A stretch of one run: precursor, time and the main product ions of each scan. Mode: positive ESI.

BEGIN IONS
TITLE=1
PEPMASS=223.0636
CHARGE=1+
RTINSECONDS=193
209.0130 100
146.0739 53
73.9589 52
61.9929 57
60.0434 62
53.0405 55
53.0171 48
END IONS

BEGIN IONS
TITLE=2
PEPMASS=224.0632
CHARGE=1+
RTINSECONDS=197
209.0130 100
164.9444 41
164.9350 44
163.0957 47
116.9124 46
56.0031 41
END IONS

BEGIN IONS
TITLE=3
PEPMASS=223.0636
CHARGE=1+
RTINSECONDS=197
209.0132 100
204.2494 19
174.9016 25
99.9648 19
END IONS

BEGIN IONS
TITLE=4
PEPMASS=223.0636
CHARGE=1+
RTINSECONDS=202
209.0133 100
143.9735 24
122.9267 26
104.0421 24
72.9481 26
51.9101 26
END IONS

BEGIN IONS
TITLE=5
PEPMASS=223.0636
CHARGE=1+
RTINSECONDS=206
209.0132 62
173.5241 100
162.3152 15
105.6644 17
102.7624 19
102.7584 15
94.7656 17
64.6019 15
END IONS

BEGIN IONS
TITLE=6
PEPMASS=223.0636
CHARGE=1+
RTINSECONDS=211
214.7807 27
209.0132 100
161.8994 32
160.0765 23
102.8596 24
99.0429 29
91.0582 32
64.0707 26
54.0290 28
END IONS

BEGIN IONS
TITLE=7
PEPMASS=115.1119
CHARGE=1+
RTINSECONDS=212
108.9589 8
96.9959 11
95.0164 14
91.0582 100
90.9484 24
81.0008 6
74.0255 5
END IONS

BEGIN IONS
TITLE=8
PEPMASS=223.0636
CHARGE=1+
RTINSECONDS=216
218.8264 29
209.0130 100
199.9506 24
186.1964 31
175.8442 28
68.9764 32
END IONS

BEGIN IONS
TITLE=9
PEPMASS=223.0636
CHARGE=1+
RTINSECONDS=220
209.0124 28
173.5230 100
114.6333 14
104.9327 19
90.5072 15
76.4903 14
66.9020 16
64.1626 18
60.7308 15
59.7804 14
51.4500 16
END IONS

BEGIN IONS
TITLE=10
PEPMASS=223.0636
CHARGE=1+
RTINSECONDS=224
219.7577 28
209.0129 100
92.1013 27
54.0497 28
END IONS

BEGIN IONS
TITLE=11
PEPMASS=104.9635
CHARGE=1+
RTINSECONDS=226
95.0499 14
95.0168 6
91.0577 100
90.9847 5
90.9484 6
86.9934 7
74.8856 4
67.0518 4
61.0586 4
END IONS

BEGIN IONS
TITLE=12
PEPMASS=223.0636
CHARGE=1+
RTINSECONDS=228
209.0127 100
112.9067 31
91.0580 32
58.9303 29
END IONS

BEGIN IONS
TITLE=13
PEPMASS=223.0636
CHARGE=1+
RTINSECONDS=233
209.0135 100
203.9866 23
175.0905 24
162.0994 27
159.1026 26
148.0817 23
107.9096 21
67.0593 28
END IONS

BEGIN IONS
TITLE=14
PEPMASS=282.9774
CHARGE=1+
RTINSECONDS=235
256.0084 6
221.9857 9
211.1366 8
210.9929 100
209.7539 6
194.9990 14
194.9899 7
182.9983 48
166.0513 12
164.9879 9
134.0975 33
END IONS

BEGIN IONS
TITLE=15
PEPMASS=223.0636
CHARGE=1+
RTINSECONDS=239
208.9041 100
175.9395 96
96.0312 83
78.9281 100
50.0428 86
END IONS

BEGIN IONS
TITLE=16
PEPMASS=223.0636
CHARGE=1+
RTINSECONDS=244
209.0132 20
190.9343 11
173.5258 100
173.5167 39
138.5697 11
123.8263 11
121.2478 10
104.7614 10
57.1164 10
51.1578 12
END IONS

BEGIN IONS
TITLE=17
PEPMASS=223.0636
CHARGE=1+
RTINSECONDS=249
209.0132 100
120.1103 48
101.9196 49
60.0299 47
END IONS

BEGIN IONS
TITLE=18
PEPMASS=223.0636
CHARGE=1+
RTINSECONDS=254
209.0124 100
182.0698 80
168.2072 76
80.9408 73
60.0604 89
END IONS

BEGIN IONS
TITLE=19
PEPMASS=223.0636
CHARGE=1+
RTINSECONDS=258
214.7722 84
209.0124 100
172.0042 72
163.1452 70
70.0415 73
END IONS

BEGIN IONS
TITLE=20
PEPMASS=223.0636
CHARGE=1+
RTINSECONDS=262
174.0705 83
161.0931 89
76.9372 70
73.0679 100
65.0710 75
63.9366 76
END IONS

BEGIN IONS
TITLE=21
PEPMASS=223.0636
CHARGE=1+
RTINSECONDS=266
209.0125 100
203.8017 81
145.9290 79
115.8469 98
81.0579 78
END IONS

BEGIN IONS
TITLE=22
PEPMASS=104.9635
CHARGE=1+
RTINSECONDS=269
103.0593 3
96.9960 15
95.0499 12
95.0167 17
93.0373 6
91.0576 100
90.9483 3
81.0010 15
END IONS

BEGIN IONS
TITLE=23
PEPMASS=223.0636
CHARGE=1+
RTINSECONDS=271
173.5264 100
173.5179 54
116.9234 29
93.6256 22
91.0579 25
82.5321 21
55.8178 23
55.1593 29
51.3857 21
END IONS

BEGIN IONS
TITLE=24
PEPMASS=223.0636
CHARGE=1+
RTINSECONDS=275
173.5235 100
72.1842 8
67.0636 8
61.3730 8
58.1997 8
53.4227 8
52.4617 10
END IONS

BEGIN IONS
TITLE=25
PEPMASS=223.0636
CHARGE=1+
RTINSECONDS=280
217.8488 66
209.0141 100
72.0643 65
71.0660 54
69.8864 63
58.9242 61
END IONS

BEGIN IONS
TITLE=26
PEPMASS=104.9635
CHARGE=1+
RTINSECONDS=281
98.9067 3
96.9960 18
95.0499 12
95.0167 22
93.0374 13
91.0576 100
90.9484 6
81.0010 21
END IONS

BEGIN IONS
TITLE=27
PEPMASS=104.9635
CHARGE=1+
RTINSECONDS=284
96.9960 19
95.0499 5
95.0162 18
93.0374 11
91.0582 100
90.9483 10
81.0010 11
60.9629 2
END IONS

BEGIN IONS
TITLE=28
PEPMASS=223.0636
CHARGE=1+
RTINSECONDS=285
214.8576 70
209.0137 100
190.8311 68
185.9657 70
162.8822 86
160.7977 71
149.0243 81
138.9343 75
97.0757 65
63.0239 62
END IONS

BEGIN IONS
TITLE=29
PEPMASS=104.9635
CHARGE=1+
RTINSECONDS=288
96.9954 21
95.0499 6
95.0161 23
93.0372 9
91.0576 100
90.9483 5
84.1089 2
81.0009 16
71.8811 3
51.9165 3
END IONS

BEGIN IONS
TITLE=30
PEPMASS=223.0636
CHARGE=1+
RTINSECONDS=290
217.7812 88
209.0130 100
196.9500 86
164.1363 83
153.8169 80
112.9327 82
50.0320 91
END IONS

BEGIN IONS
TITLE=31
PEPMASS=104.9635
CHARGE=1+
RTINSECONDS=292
96.9955 20
95.0499 10
95.0167 15
93.0374 11
91.0582 100
90.9483 5
90.0271 3
81.0010 16
57.0406 3
END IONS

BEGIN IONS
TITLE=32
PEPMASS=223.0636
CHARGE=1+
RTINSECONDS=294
209.0131 100
170.1293 77
152.0166 79
130.1277 77
98.8743 86
END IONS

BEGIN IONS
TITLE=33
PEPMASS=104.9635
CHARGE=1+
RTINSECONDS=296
103.0547 4
96.9960 19
95.0497 3
95.0162 21
93.0372 7
91.0576 100
90.9483 7
81.0009 12
END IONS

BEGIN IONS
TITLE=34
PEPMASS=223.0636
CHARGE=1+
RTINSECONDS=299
187.8549 100
96.9667 90
64.9506 88
63.0942 92
END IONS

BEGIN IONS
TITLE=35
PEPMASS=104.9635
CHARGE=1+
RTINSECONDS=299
96.9956 19
95.0498 5
95.0161 23
95.0134 4
94.0095 2
93.0375 10
91.0576 100
90.9483 6
81.0010 13
END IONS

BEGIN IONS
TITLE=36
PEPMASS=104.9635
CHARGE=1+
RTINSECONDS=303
96.9962 22
95.0499 5
95.0168 21
93.0372 10
91.0577 100
90.9484 3
81.0010 16
78.9477 4
50.0143 3
END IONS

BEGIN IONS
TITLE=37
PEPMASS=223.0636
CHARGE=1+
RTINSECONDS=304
209.0124 40
173.5282 57
173.5195 100
128.3167 27
113.0517 28
92.6497 25
76.6740 27
71.5341 26
67.5016 25
65.4066 31
END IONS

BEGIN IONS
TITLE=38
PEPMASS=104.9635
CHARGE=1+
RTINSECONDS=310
96.9954 21
95.0499 6
95.0167 19
93.0373 6
91.0576 100
90.9484 5
81.0010 15
END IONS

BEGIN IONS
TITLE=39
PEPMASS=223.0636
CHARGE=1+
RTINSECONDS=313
204.0951 84
192.1943 93
190.1733 96
93.0275 76
88.0645 100
END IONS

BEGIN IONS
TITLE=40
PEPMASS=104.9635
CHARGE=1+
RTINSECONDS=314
96.9961 20
95.0498 6
95.0168 18
93.0373 7
91.0582 100
90.9484 5
83.9306 3
83.8771 3
81.0010 20
50.9211 3
END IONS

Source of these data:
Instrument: Thermo Fusion
Run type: standard
Material: metabolite standards
Dataset: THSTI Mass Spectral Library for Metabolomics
